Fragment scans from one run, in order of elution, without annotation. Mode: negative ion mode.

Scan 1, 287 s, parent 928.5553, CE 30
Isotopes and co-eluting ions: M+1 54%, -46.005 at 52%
- major (above 20% of base peak): 241.013 173.441 494.493

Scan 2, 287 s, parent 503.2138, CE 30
- minor (below 20%): 59.014 73.029 229.804 111.051
- major (above 20% of base peak): 503.213

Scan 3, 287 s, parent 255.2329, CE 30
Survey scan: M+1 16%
- minor (below 20%): 255.204 255.162 255.287 255.304
- major (above 20% of base peak): 255.233

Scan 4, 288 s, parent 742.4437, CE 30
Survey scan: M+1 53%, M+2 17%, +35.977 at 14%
- minor (below 20%): 722.484 144.099 134.087
- major (above 20% of base peak): 524.272 564.346 346.177 524.489 598.061

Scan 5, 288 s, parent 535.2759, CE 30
- major (above 20% of base peak): 61.988 59.014 99.045 255.233 207.180 136.038 57.034 212.067 421.158 100.934

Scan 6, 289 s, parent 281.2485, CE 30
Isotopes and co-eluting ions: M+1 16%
- minor (below 20%): 87.009
- major (above 20% of base peak): 281.249

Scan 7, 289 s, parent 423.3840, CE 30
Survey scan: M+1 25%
- minor (below 20%): 61.988 149.970 252.951 51.073
- major (above 20% of base peak): 423.384

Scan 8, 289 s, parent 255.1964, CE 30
- minor (below 20%): 255.303 255.162 255.288
- major (above 20% of base peak): 255.233

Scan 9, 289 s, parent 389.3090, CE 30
- minor (below 20%): 87.009 191.941 169.088
- major (above 20% of base peak): 59.014

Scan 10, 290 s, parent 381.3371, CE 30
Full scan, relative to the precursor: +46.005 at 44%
- minor (below 20%): 104.412 68.505 212.460 73.631
- major (above 20% of base peak): 381.341

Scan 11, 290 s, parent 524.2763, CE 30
- major (above 20% of base peak): 61.988 346.176 524.276 121.085 72.087

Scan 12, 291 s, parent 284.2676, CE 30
- minor (below 20%): 59.014 87.009 94.871 266.306
- major (above 20% of base peak): 284.268

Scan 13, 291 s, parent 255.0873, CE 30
- minor (below 20%): 255.162 255.304 255.288
- major (above 20% of base peak): 255.233

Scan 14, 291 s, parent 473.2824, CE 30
- minor (below 20%): 87.009 255.234
- major (above 20% of base peak): 473.282 59.014

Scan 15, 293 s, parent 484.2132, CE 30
- minor (below 20%): 484.217 331.107 298.202
- major (above 20% of base peak): 255.232 59.014 61.988

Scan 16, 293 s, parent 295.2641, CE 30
- minor (below 20%): 71.867
- major (above 20% of base peak): 295.265

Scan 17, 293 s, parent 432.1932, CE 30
- minor (below 20%): 388.206 161.894 61.988 256.237 425.855 378.906
- major (above 20% of base peak): 400.125 255.233 401.124 59.014 432.195

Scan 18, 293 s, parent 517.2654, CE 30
- major (above 20% of base peak): 59.014 61.988 97.066 113.060 331.854

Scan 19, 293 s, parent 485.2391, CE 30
- major (above 20% of base peak): 59.014 256.237 255.233 61.989 266.076 135.154 70.961

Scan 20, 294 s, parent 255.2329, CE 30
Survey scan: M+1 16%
- minor (below 20%): 255.304 255.163
- major (above 20% of base peak): 255.233

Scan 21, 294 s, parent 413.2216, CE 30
- minor (below 20%): 255.235 371.216 407.376 199.882 297.134 87.009
- major (above 20% of base peak): 413.222 59.014

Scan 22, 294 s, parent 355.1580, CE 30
- minor (below 20%): 59.014 106.141 247.067 55.896 87.009
- major (above 20% of base peak): 355.159 116.929

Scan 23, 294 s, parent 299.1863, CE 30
- major (above 20% of base peak): 299.189 87.009 59.014 217.003 143.072

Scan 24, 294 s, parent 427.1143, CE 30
- minor (below 20%): 156.895 100.069
- major (above 20% of base peak): 395.124 59.014

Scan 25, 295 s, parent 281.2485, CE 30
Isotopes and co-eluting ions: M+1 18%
- minor (below 20%): 281.330 281.169
- major (above 20% of base peak): 281.249

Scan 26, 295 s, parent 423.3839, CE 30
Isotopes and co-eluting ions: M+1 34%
- minor (below 20%): 61.988 64.681 88.355 182.712 62.689 90.704 63.760
- major (above 20% of base peak): 423.385

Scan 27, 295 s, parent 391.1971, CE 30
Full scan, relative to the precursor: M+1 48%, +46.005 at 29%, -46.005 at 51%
- major (above 20% of base peak): 59.014 87.009 97.066 349.832 143.070 125.958 57.034

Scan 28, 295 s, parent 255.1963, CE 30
- minor (below 20%): 255.303 255.163 255.287
- major (above 20% of base peak): 255.233

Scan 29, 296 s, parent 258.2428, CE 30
- minor (below 20%): 242.769 169.127
- major (above 20% of base peak): 258.242 87.009 173.046 59.014

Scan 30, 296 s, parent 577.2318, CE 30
- minor (below 20%): 562.210 413.224 61.988 152.143 104.929
- major (above 20% of base peak): 561.202 493.140 577.231

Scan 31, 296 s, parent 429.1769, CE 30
- major (above 20% of base peak): 59.014 397.125 283.261

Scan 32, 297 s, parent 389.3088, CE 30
- minor (below 20%): 87.009 55.942
- major (above 20% of base peak): 59.014

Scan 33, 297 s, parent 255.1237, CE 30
- minor (below 20%): 255.163 255.176
- major (above 20% of base peak): 255.233

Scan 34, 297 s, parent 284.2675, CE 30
- minor (below 20%): 121.029 154.614 52.286 100.521 51.978 51.731 51.089 141.390
- major (above 20% of base peak): 284.266

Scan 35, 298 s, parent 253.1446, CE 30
- minor (below 20%): 171.104 69.008
- major (above 20% of base peak): 209.155

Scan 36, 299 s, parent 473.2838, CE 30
- minor (below 20%): 87.009 223.373 80.497 75.430
- major (above 20% of base peak): 473.284 59.014

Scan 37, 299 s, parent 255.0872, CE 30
- minor (below 20%): 255.203 255.304 255.162 255.287
- major (above 20% of base peak): 255.233

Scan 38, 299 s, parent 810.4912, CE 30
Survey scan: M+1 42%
- major (above 20% of base peak): 283.265 810.489 390.458 276.159

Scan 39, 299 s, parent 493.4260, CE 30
- minor (below 20%): 166.958 97.066 57.035
- major (above 20% of base peak): 493.430 61.988 59.014

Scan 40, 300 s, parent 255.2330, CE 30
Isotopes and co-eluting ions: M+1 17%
- minor (below 20%): 255.202 255.162 255.304 255.287
- major (above 20% of base peak): 255.233

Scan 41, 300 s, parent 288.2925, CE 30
- minor (below 20%): 227.974 203.974 185.962 228.980 87.009
- major (above 20% of base peak): 59.014 288.293

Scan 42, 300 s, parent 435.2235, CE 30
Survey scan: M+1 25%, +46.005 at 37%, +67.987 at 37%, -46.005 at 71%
- major (above 20% of base peak): 255.234 59.014 342.322 73.030 226.257

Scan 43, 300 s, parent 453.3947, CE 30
- minor (below 20%): 61.988 59.014 435.387 243.179 125.104
- major (above 20% of base peak): 453.398

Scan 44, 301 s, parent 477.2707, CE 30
- major (above 20% of base peak): 59.014 113.061 97.066 61.988 246.158 176.970 372.065 257.140 73.030

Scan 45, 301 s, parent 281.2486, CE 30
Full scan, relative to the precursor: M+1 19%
- minor (below 20%): 281.168 281.330
- major (above 20% of base peak): 281.249

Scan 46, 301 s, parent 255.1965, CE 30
- minor (below 20%): 255.201 255.304 255.163
- major (above 20% of base peak): 255.233

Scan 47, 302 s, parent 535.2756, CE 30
- major (above 20% of base peak): 105.107 167.022 443.453 105.936

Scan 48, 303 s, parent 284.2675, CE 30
- minor (below 20%): 87.009 59.014 121.030 108.978
- major (above 20% of base peak): 284.267

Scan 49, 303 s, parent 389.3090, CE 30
- minor (below 20%): 87.009 52.883 51.607 233.663 59.275
- major (above 20% of base peak): 59.014

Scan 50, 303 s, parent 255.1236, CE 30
- minor (below 20%): 255.201 255.161
- major (above 20% of base peak): 255.233

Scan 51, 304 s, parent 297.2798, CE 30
- minor (below 20%): 209.037
- major (above 20% of base peak): 297.281

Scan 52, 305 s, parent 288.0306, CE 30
- minor (below 20%): 227.972 203.973 228.981
- major (above 20% of base peak): 59.014

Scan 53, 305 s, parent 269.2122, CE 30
- minor (below 20%): 269.211 269.176 269.286 269.278
- major (above 20% of base peak): 269.248

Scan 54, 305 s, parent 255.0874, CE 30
- minor (below 20%): 255.201 255.162
- major (above 20% of base peak): 255.233

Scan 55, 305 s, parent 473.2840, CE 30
- minor (below 20%): 191.749 285.434 90.925 64.805 62.467
- major (above 20% of base peak): 473.282 59.014

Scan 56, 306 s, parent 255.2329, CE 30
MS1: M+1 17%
- minor (below 20%): 255.200 255.162 255.304 255.287
- major (above 20% of base peak): 255.233

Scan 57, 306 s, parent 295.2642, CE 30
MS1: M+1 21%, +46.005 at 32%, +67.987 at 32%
- minor (below 20%): 213.151
- major (above 20% of base peak): 295.265

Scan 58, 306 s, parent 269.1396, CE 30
- major (above 20% of base peak): 57.034

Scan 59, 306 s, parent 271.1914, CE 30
- major (above 20% of base peak): 271.193 59.014 87.009 183.103 173.046 227.130 246.135 107.029 125.909

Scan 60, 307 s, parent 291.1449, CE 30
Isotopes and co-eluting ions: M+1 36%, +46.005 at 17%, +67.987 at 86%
- major (above 20% of base peak): 59.014 61.988 127.001 125.007

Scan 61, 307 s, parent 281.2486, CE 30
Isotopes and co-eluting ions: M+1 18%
- minor (below 20%): 281.183 281.330 281.312
- major (above 20% of base peak): 281.249

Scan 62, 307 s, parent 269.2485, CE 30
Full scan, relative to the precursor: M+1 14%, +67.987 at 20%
- minor (below 20%): 84.936
- major (above 20% of base peak): 269.248

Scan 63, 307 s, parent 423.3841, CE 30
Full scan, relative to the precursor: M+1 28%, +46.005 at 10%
- minor (below 20%): 350.237 101.097
- major (above 20% of base peak): 423.384

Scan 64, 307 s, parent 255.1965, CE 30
- minor (below 20%): 255.200 255.162 255.125 255.301
- major (above 20% of base peak): 255.233

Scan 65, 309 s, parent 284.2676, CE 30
- minor (below 20%): 121.029 80.881 175.103
- major (above 20% of base peak): 284.268

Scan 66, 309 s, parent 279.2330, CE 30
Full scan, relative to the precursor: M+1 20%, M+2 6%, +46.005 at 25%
- minor (below 20%): 118.353
- major (above 20% of base peak): 279.233

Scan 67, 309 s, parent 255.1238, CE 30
- minor (below 20%): 255.200 255.162
- major (above 20% of base peak): 255.233

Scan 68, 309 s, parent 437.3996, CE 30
- major (above 20% of base peak): 61.988 117.835 248.971 385.797

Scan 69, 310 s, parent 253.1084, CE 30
- minor (below 20%): 87.066 57.751
- major (above 20% of base peak): 209.154

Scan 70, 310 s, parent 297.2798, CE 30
- minor (below 20%): 215.093 59.014 261.184 68.962
- major (above 20% of base peak): 297.282

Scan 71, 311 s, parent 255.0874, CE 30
- minor (below 20%): 255.200 255.161 255.123
- major (above 20% of base peak): 255.233

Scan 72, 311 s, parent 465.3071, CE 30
- minor (below 20%): 273.897
- major (above 20% of base peak): 59.014 422.827

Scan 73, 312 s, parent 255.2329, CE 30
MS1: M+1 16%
- minor (below 20%): 255.200 255.162 255.304 255.287
- major (above 20% of base peak): 255.233

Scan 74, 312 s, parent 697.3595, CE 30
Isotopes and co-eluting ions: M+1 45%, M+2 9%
- minor (below 20%): 160.087
- major (above 20% of base peak): 159.085

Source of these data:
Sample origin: Caenorhabditis elegans
Mass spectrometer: Thermo Orbitrap ID-X Tribrid
Preparation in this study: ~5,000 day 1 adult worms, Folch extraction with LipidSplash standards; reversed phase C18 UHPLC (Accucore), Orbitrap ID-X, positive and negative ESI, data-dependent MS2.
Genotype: osm-8(dr170) mutant
Time: day 1 adult
Medium: NGM plates with OP50, 51 mM NaCl
Method: negative mode lipidomics, C18
Material: whole worms (day 1 adults)
Study: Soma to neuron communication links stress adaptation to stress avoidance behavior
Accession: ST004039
